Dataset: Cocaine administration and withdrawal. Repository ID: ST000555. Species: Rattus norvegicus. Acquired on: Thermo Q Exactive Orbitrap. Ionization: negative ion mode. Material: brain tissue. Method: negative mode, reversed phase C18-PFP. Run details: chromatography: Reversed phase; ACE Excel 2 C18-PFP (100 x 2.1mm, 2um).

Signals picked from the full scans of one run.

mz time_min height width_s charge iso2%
233.1 0.55 6.9e4 2 1 5
117.0 0.59 2.4e5 2 1 1
147.0 0.59 2.4e5 3 1 -
259.0 0.59 1.9e5 3 1 -
356.9 0.59 1.3e5 2 1 -
454.7 0.59 8.4e4 2 - -
431.0 0.59 8.0e4 3 - -
464.6 0.59 6.0e4 2 - -
129.0 0.59 4.6e4 3 - -
195.0 0.60 8.7e5 2 - -
96.9 0.60 8.1e5 2 - -
171.0 0.60 6.7e5 3 1 2
145.0 0.60 5.4e5 2 - -
268.9 0.60 5.2e5 2 1 3
292.9 0.60 3.4e5 2 - -
366.7 0.60 3.3e5 2 - -
101.0 0.60 2.4e5 2 - -
397.9 0.60 2.0e5 2 1 -
390.8 0.60 1.3e5 2 - -
343.0 0.60 1.2e5 2 - -
495.7 0.60 8.9e4 2 1 -
471.9 0.60 7.4e4 2 - -
440.8 0.60 7.3e4 2 - -
242.9 0.60 5.1e4 2 - -
177.0 0.60 4.7e4 2 - -
131.1 0.60 4.0e4 2 - -
300.1 0.60 2.7e5 2 1 -
174.0 0.60 1.0e5 3 - -
531.7 0.60 6.4e4 1 - -
672.8 0.60 6.0e4 2 1 -
335.8 0.60 4.9e4 2 - -
188.1 0.60 4.7e4 2 1 -
175.1 0.60 4.4e4 2 - -
238.0 0.61 2.0e5 2 1 5
518.9 0.61 6.9e4 2 - -
475.8 0.61 4.3e4 2 - -
333.1 0.61 2.1e6 2 1 4
146.0 0.61 1.2e6 2 - -
140.0 0.61 5.0e5 2 1 1
561.8 0.61 1.2e5 2 1 5
